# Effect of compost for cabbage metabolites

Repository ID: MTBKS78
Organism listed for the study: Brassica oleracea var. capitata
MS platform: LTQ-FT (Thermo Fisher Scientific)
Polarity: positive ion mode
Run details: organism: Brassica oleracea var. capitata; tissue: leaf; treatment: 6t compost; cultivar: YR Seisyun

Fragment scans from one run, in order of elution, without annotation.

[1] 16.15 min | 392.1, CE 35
| m/z | rel. int. |
|---|---|
| 245.1 | 100 |
| 263.1 | 16 |
| 317.2 | 6 |
| 374.1 | 4 |

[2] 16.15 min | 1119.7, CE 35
| m/z | rel. int. |
|---|---|
| 698.1 | 100 |
| 781.1 | 93 |
| 1013.5 | 26 |

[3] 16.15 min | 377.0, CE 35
| m/z | rel. int. |
|---|---|
| 308.0 | 30 |
| 309.0 | 100 |

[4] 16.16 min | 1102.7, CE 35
| m/z | rel. int. |
|---|---|
| 339.1 | 5 |
| 485.3 | 20 |
| 486.3 | 19 |
| 504.3 | 6 |
| 607.3 | 11 |
| 647.3 | 29 |
| 648.4 | 21 |
| 665.3 | 100 |
| 666.4 | 60 |
| 745.6 | 4 |
| 891.5 | 7 |
| 892.4 | 10 |
| 971.4 | 5 |
| 989.6 | 5 |
| 1043.4 | 9 |
| 1044.4 | 17 |
| 1083.6 | 17 |
| 1084.5 | 35 |

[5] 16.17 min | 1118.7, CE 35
| m/z | rel. int. |
|---|---|
| 448.2 | 75 |
| 666.3 | 100 |
| 718.4 | 33 |

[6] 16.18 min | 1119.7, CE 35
| m/z | rel. int. |
|---|---|
| 610.3 | 6 |
| 765.2 | 60 |
| 777.0 | 26 |
| 817.9 | 100 |
| 929.1 | 21 |
| 1091.7 | 22 |
| 1120.1 | 22 |

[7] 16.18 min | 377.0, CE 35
| m/z | rel. int. |
|---|---|
| 308.0 | 35 |
| 309.0 | 100 |

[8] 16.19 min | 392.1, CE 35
| m/z | rel. int. |
|---|---|
| 245.1 | 100 |
| 263.1 | 13 |
| 374.2 | 5 |

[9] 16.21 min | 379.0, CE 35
| m/z | rel. int. |
|---|---|
| 309.9 | 30 |
| 310.9 | 100 |

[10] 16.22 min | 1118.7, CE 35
| m/z | rel. int. |
|---|---|
| 779.7 | 77 |
| 1087.0 | 100 |

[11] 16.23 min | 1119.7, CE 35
| m/z | rel. int. |
|---|---|
| 564.3 | 73 |
| 609.6 | 100 |
| 737.3 | 75 |
| 878.4 | 83 |
| 899.3 | 36 |
| 900.0 | 60 |
| 1091.7 | 56 |

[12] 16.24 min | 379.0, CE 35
| m/z | rel. int. |
|---|---|
| 310.0 | 33 |
| 310.9 | 100 |

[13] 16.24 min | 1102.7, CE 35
| m/z | rel. int. |
|---|---|
| 339.2 | 7 |
| 485.4 | 26 |
| 486.3 | 19 |
| 487.3 | 8 |
| 607.3 | 8 |
| 608.4 | 11 |
| 647.3 | 31 |
| 648.3 | 29 |
| 665.3 | 83 |
| 666.3 | 100 |
| 892.3 | 13 |
| 893.4 | 8 |
| 971.4 | 7 |
| 989.6 | 5 |
| 1043.5 | 12 |
| 1044.5 | 23 |
| 1083.6 | 8 |
| 1084.6 | 44 |

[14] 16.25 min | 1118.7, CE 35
| m/z | rel. int. |
|---|---|
| 988.0 | 41 |
| 1100.5 | 96 |
| 1101.4 | 100 |

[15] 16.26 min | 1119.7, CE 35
| m/z | rel. int. |
|---|---|
| 672.4 | 92 |
| 794.7 | 77 |
| 856.5 | 27 |
| 975.1 | 87 |
| 1061.8 | 68 |
| 1075.1 | 76 |
| 1092.0 | 47 |
| 1101.0 | 100 |

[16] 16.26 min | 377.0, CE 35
| m/z | rel. int. |
|---|---|
| 308.0 | 32 |
| 309.0 | 100 |

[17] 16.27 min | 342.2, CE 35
| m/z | rel. int. |
|---|---|
| 117.1 | 25 |
| 162.5 | 23 |
| 163.2 | 71 |
| 180.1 | 8 |
| 274.1 | 13 |
| 323.5 | 7 |
| 324.6 | 100 |

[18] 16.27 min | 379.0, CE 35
| m/z | rel. int. |
|---|---|
| 310.0 | 30 |
| 311.0 | 100 |

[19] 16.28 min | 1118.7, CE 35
| m/z | rel. int. |
|---|---|
| 755.1 | 23 |
| 815.1 | 57 |
| 870.0 | 100 |
| 973.6 | 34 |

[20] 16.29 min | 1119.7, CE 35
| m/z | rel. int. |
|---|---|
| 649.6 | 37 |
| 764.7 | 36 |
| 936.0 | 24 |
| 965.5 | 51 |
| 1021.8 | 10 |
| 1037.6 | 79 |
| 1075.3 | 36 |
| 1101.2 | 100 |

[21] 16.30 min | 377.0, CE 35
| m/z | rel. int. |
|---|---|
| 308.1 | 41 |
| 309.0 | 100 |

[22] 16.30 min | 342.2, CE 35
| m/z | rel. int. |
|---|---|
| 117.2 | 25 |
| 163.0 | 96 |
| 180.1 | 8 |
| 274.1 | 32 |
| 323.5 | 10 |
| 324.7 | 100 |

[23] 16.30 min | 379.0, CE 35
| m/z | rel. int. |
|---|---|
| 310.0 | 33 |
| 311.0 | 100 |

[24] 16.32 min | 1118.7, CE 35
| m/z | rel. int. |
|---|---|
| 667.5 | 100 |

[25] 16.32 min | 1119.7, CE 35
| m/z | rel. int. |
|---|---|
| 924.1 | 44 |
| 948.5 | 100 |
| 956.6 | 53 |
| 990.6 | 60 |
| 1061.7 | 31 |
| 1079.2 | 47 |

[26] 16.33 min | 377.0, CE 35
| m/z | rel. int. |
|---|---|
| 308.0 | 35 |
| 309.0 | 100 |

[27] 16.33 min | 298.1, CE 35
| m/z | rel. int. |
|---|---|
| 136.1 | 100 |
| 163.1 | 5 |
| 253.1 | 5 |

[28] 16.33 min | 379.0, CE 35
| m/z | rel. int. |
|---|---|
| 310.0 | 31 |
| 311.0 | 100 |

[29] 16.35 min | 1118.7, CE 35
| m/z | rel. int. |
|---|---|
| 602.0 | 100 |
| 728.6 | 28 |
| 948.8 | 23 |
| 971.7 | 51 |
| 1005.4 | 7 |
| 1070.2 | 11 |
| 1075.3 | 9 |
| 1081.9 | 38 |

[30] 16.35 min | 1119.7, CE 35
| m/z | rel. int. |
|---|---|
| 642.6 | 41 |
| 667.5 | 41 |
| 676.7 | 12 |
| 810.4 | 86 |
| 953.3 | 55 |
| 1068.5 | 100 |
| 1080.4 | 24 |
| 1084.3 | 94 |

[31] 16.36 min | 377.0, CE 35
| m/z | rel. int. |
|---|---|
| 308.0 | 30 |
| 308.9 | 100 |

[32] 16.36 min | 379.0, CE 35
| m/z | rel. int. |
|---|---|
| 310.0 | 29 |
| 311.0 | 100 |

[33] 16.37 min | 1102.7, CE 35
| m/z | rel. int. |
|---|---|
| 485.3 | 28 |
| 486.3 | 16 |
| 504.2 | 6 |
| 598.2 | 6 |
| 607.3 | 8 |
| 608.4 | 8 |
| 647.3 | 26 |
| 648.4 | 20 |
| 665.2 | 100 |
| 666.3 | 75 |
| 891.5 | 6 |
| 892.4 | 6 |
| 893.2 | 5 |
| 971.4 | 7 |
| 1043.4 | 8 |
| 1044.4 | 24 |
| 1083.6 | 19 |
| 1084.7 | 38 |

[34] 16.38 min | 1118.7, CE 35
| m/z | rel. int. |
|---|---|
| 509.5 | 100 |
| 679.9 | 21 |
| 999.9 | 97 |
| 1056.3 | 60 |

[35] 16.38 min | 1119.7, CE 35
| m/z | rel. int. |
|---|---|
| 765.6 | 21 |
| 833.6 | 72 |
| 844.1 | 77 |
| 913.2 | 100 |
| 1073.6 | 27 |

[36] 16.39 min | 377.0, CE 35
| m/z | rel. int. |
|---|---|
| 308.0 | 33 |
| 309.0 | 100 |

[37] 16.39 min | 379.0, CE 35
| m/z | rel. int. |
|---|---|
| 310.0 | 32 |
| 311.0 | 100 |

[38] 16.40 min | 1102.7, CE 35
| m/z | rel. int. |
|---|---|
| 339.2 | 8 |
| 485.3 | 25 |
| 486.3 | 19 |
| 487.2 | 4 |
| 504.3 | 8 |
| 607.2 | 12 |
| 608.2 | 7 |
| 647.2 | 33 |
| 648.4 | 19 |
| 665.3 | 100 |
| 666.3 | 79 |
| 891.4 | 7 |
| 892.6 | 15 |
| 971.5 | 11 |
| 1043.3 | 7 |
| 1044.3 | 22 |
| 1083.9 | 25 |
| 1084.6 | 36 |

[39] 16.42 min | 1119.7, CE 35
| m/z | rel. int. |
|---|---|
| 411.1 | 100 |
| 1043.5 | 78 |

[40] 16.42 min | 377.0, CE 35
| m/z | rel. int. |
|---|---|
| 307.9 | 26 |
| 308.9 | 100 |

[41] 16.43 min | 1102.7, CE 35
| m/z | rel. int. |
|---|---|
| 339.2 | 9 |
| 485.3 | 25 |
| 486.3 | 21 |
| 607.3 | 10 |
| 608.4 | 10 |
| 647.3 | 30 |
| 648.3 | 24 |
| 665.3 | 100 |
| 666.3 | 98 |
| 891.6 | 8 |
| 892.5 | 14 |
| 893.5 | 7 |
| 971.4 | 7 |
| 989.3 | 6 |
| 1043.5 | 10 |
| 1044.5 | 25 |
| 1083.6 | 18 |
| 1084.7 | 40 |

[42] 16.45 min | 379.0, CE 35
| m/z | rel. int. |
|---|---|
| 310.0 | 33 |
| 311.1 | 100 |

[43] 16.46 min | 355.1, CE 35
| m/z | rel. int. |
|---|---|
| 163.1 | 100 |

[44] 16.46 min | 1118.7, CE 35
| m/z | rel. int. |
|---|---|
| 553.1 | 54 |
| 557.1 | 24 |
| 726.8 | 27 |
| 728.4 | 44 |
| 762.7 | 100 |
| 895.9 | 100 |
| 1054.9 | 34 |

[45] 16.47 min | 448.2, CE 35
| m/z | rel. int. |
|---|---|
| 259.2 | 100 |
| 277.2 | 7 |
| 284.1 | 48 |
| 301.2 | 64 |
| 302.2 | 9 |
| 319.3 | 29 |
| 388.2 | 6 |
| 402.3 | 4 |
| 406.2 | 43 |
| 430.2 | 43 |
| 431.2 | 11 |

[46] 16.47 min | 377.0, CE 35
| m/z | rel. int. |
|---|---|
| 308.2 | 40 |
| 309.0 | 100 |

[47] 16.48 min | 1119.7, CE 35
| m/z | rel. int. |
|---|---|
| 410.9 | 100 |
| 668.3 | 31 |
| 746.7 | 36 |
| 763.3 | 69 |
| 764.2 | 49 |
| 765.3 | 80 |
| 865.3 | 90 |

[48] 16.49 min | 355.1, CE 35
| m/z | rel. int. |
|---|---|
| 163.2 | 100 |

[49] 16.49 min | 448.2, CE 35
| m/z | rel. int. |
|---|---|
| 259.1 | 100 |
| 277.3 | 8 |
| 284.1 | 47 |
| 301.1 | 68 |
| 302.1 | 8 |
| 319.2 | 30 |
| 388.2 | 8 |
| 402.2 | 5 |
| 406.2 | 52 |
| 413.2 | 5 |
| 430.2 | 47 |
| 431.3 | 13 |

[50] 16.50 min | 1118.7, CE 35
| m/z | rel. int. |
|---|---|
| 332.1 | 29 |
| 333.0 | 9 |
| 343.4 | 38 |
| 355.2 | 23 |
| 409.0 | 100 |
| 427.2 | 38 |
| 433.1 | 30 |
| 746.2 | 24 |
| 763.1 | 72 |
| 764.1 | 88 |
| 1086.5 | 93 |

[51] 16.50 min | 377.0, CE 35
| m/z | rel. int. |
|---|---|
| 308.1 | 43 |
| 309.0 | 100 |

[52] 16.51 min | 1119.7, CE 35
| m/z | rel. int. |
|---|---|
| 327.2 | 20 |
| 381.0 | 40 |
| 410.0 | 36 |
| 411.0 | 10 |
| 555.1 | 15 |
| 573.2 | 61 |
| 613.1 | 37 |
| 746.3 | 49 |
| 746.9 | 52 |
| 764.7 | 100 |
| 891.4 | 15 |
| 921.6 | 60 |
| 990.9 | 21 |
| 1088.4 | 23 |
| 1091.9 | 45 |

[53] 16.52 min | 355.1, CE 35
| m/z | rel. int. |
|---|---|
| 163.1 | 100 |

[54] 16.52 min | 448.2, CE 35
| m/z | rel. int. |
|---|---|
| 259.1 | 100 |
| 277.1 | 8 |
| 284.2 | 46 |
| 301.1 | 70 |
| 302.1 | 10 |
| 319.1 | 32 |
| 388.2 | 8 |
| 402.2 | 5 |
| 406.2 | 56 |
| 413.0 | 5 |
| 430.2 | 47 |
| 431.2 | 13 |

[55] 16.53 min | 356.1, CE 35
| m/z | rel. int. |
|---|---|
| 163.1 | 87 |
| 164.1 | 100 |

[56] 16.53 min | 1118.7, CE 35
| m/z | rel. int. |
|---|---|
| 344.8 | 10 |
| 353.9 | 22 |
| 554.7 | 50 |
| 572.3 | 48 |
| 726.6 | 42 |
| 745.2 | 35 |
| 745.9 | 38 |
| 762.9 | 52 |
| 763.8 | 100 |
| 1008.6 | 13 |
| 1025.9 | 34 |
| 1081.5 | 18 |
| 1091.4 | 14 |

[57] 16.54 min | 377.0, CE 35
| m/z | rel. int. |
|---|---|
| 308.0 | 29 |
| 309.0 | 100 |

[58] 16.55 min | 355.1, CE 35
| m/z | rel. int. |
|---|---|
| 145.2 | 4 |
| 163.1 | 100 |

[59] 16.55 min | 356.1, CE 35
| m/z | rel. int. |
|---|---|
| 163.1 | 100 |
| 164.1 | 73 |

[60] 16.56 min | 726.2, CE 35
| m/z | rel. int. |
|---|---|
| 243.1 | 20 |
| 394.9 | 21 |
| 413.9 | 17 |
| 466.4 | 33 |
| 472.5 | 8 |
| 480.3 | 9 |
| 546.2 | 6 |
| 554.3 | 37 |
| 595.3 | 16 |
| 605.4 | 19 |
| 612.7 | 19 |
| 627.4 | 5 |
| 654.2 | 6 |
| 663.2 | 100 |
| 664.6 | 18 |
| 681.9 | 8 |
| 708.0 | 23 |

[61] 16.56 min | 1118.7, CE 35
| m/z | rel. int. |
|---|---|
| 356.1 | 6 |
| 391.1 | 8 |
| 409.4 | 11 |
| 553.1 | 17 |
| 554.1 | 10 |
| 650.2 | 8 |
| 726.8 | 10 |
| 728.2 | 25 |
| 744.9 | 27 |
| 746.1 | 45 |
| 762.8 | 10 |
| 763.9 | 100 |

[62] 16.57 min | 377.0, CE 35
| m/z | rel. int. |
|---|---|
| 308.0 | 36 |
| 309.0 | 100 |

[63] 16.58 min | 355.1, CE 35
| m/z | rel. int. |
|---|---|
| 163.0 | 100 |

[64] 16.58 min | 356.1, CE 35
| m/z | rel. int. |
|---|---|
| 163.1 | 95 |
| 164.1 | 100 |

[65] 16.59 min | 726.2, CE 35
| m/z | rel. int. |
|---|---|
| 286.0 | 9 |
| 292.1 | 21 |
| 308.3 | 19 |
| 311.1 | 31 |
| 390.1 | 26 |
| 406.1 | 28 |
| 498.5 | 25 |
| 535.5 | 83 |
| 569.9 | 100 |
| 593.2 | 72 |
| 609.8 | 89 |
| 615.2 | 62 |
| 641.4 | 20 |
| 648.8 | 17 |
| 651.2 | 52 |
| 707.3 | 36 |

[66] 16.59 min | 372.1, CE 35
| m/z | rel. int. |
|---|---|
| 166.1 | 37 |
| 184.1 | 26 |
| 207.2 | 18 |
| 216.1 | 32 |
| 218.3 | 30 |
| 271.1 | 63 |
| 283.7 | 18 |
| 299.1 | 16 |
| 301.0 | 32 |
| 311.0 | 21 |
| 325.1 | 20 |
| 328.4 | 32 |
| 336.0 | 55 |
| 344.0 | 27 |
| 350.4 | 100 |
| 354.4 | 18 |
| 363.1 | 21 |
| 363.8 | 39 |

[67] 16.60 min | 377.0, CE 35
| m/z | rel. int. |
|---|---|
| 308.0 | 30 |
| 309.0 | 100 |

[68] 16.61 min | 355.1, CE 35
| m/z | rel. int. |
|---|---|
| 163.1 | 100 |

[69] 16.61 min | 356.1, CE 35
| m/z | rel. int. |
|---|---|
| 163.1 | 90 |
| 164.1 | 100 |

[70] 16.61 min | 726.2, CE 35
| m/z | rel. int. |
|---|---|
| 318.4 | 50 |
| 374.4 | 26 |
| 471.2 | 7 |
| 472.5 | 16 |
| 551.8 | 14 |
| 638.7 | 42 |
| 657.0 | 17 |
| 673.2 | 8 |
| 698.3 | 8 |
| 705.3 | 31 |
| 707.6 | 18 |
| 708.2 | 12 |
| 712.9 | 100 |

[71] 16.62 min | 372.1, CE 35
| m/z | rel. int. |
|---|---|
| 201.3 | 8 |
| 214.6 | 8 |
| 218.3 | 44 |
| 234.1 | 11 |
| 257.5 | 27 |
| 266.2 | 6 |
| 282.8 | 7 |
| 298.9 | 11 |
| 311.4 | 16 |
| 313.4 | 29 |
| 327.3 | 7 |
| 328.9 | 100 |
| 330.5 | 9 |
| 331.2 | 16 |
| 343.4 | 14 |
| 344.1 | 62 |
| 354.2 | 48 |
| 356.2 | 66 |

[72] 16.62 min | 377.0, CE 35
| m/z | rel. int. |
|---|---|
| 215.1 | 7 |
| 307.9 | 30 |
| 309.0 | 100 |

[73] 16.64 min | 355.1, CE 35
| m/z | rel. int. |
|---|---|
| 163.1 | 100 |

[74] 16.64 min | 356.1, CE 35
| m/z | rel. int. |
|---|---|
| 163.1 | 88 |
| 164.1 | 100 |
